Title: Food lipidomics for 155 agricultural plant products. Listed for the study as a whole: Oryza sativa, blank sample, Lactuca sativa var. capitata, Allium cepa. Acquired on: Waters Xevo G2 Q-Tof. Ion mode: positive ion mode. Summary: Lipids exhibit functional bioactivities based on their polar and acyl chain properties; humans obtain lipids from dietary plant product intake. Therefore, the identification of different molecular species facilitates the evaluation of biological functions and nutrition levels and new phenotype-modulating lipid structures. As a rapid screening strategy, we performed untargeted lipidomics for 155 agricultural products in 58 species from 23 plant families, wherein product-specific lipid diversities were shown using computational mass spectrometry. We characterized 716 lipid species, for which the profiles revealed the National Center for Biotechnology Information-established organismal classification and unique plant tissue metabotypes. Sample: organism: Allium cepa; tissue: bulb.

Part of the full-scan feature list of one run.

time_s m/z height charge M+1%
451 1151.968 3.9e2 - -
452 129.107 4.6e2 - -
452 1111.929 1.0e3 - -
452 782.578 6.8e2 - -
452 754.676 5.0e2 - -
452 767.691 3.2e2 - -
452 688.630 3.3e2 - -
452 1067.876 3.2e2 - -
452 871.567 2.9e2 - -
453 782.548 8.1e2 - -
453 883.734 5.4e2 - -
453 392.289 5.0e2 - -
453 241.203 4.2e2 - -
453 573.488 3.5e2 - -
453 427.379 3.0e2 - -
453 1132.861 2.8e2 - -
453 689.491 5.4e2 - -
453 710.467 3.9e2 - -
453 690.524 3.6e2 - -
453 870.774 6.2e2 - -
453 689.506 5.0e2 - -
453 921.752 6.0e2 - -
453 279.158 3.8e2 - -
454 766.697 9.4e2 1 42
454 843.738 5.7e2 - -
454 171.150 5.6e2 - -
454 710.491 4.1e2 - -
454 709.627 3.3e2 - -
454 111.093 3.7e2 - -
454 716.513 3.3e2 - -
454 1094.876 8.5e2 - -
455 910.769 1.1e3 - -
455 1131.814 4.0e2 - -
455 190.959 8.2e2 - -
455 909.780 7.7e2 - -
455 338.342 4.3e2 - -
455 873.642 3.8e2 - -
455 911.797 3.7e2 - -
455 843.724 3.5e2 - -
455 1095.931 2.8e2 - -
455 893.753 6.1e2 - -
455 842.734 5.4e2 - -
455 129.103 4.5e2 - -
456 111.091 3.5e2 - -
456 984.809 3.5e2 - -
456 671.467 2.9e2 - -
456 392.283 4.6e2 - -
456 911.767 4.2e2 - -
456 693.447 3.0e2 - -
456 873.690 3.8e2 - -
456 1114.848 3.7e2 - -
456 755.704 4.1e2 - -
456 690.513 3.8e2 - -
457 893.741 6.2e2 - -
457 758.573 5.8e2 - -
457 712.482 3.0e2 - -
457 910.795 6.3e2 - -
457 938.779 4.2e2 - -
457 710.482 3.7e2 - -
457 167.033 2.8e2 - -
457 536.426 4.4e2 - -
457 759.569 3.2e2 - -
458 391.279 8.8e2 - -
458 892.752 5.8e2 - -
458 1469.001 4.7e2 - -
458 207.158 3.6e2 - -
458 984.821 3.1e2 - -
459 951.758 7.1e2 - -
459 1119.892 5.6e2 - -
459 978.777 4.2e2 - -
460 909.783 1.1e3 - -
460 968.792 9.8e2 1 59
460 929.741 9.7e2 - -
460 928.737 7.4e2 - -
460 950.777 7.5e2 1 89
460 1118.907 7.2e2 - -
460 895.046 4.3e2 - -
460 1119.935 3.8e2 - -
460 870.704 3.4e2 - -
462 952.790 7.5e2 - -
462 985.622 6.9e2 1 78
462 979.778 5.4e2 - -
462 950.818 3.3e2 - -
462 784.588 4.1e2 - -
463 983.833 4.4e2 - -
464 909.766 9.1e2 - -
464 861.685 7.1e2 1 39
464 780.700 6.7e2 1 34
464 279.164 3.8e2 - -
464 716.525 3.4e2 - -
464 953.794 3.4e2 - -
465 910.750 4.7e2 - -
465 752.725 4.4e2 - -
465 768.708 3.2e2 - -
465 169.134 3.1e2 - -
466 1096.934 7.1e2 - -
466 689.492 6.5e2 - -
466 782.577 4.7e2 - -
466 1117.907 3.5e2 - -
466 994.339 3.5e2 - -
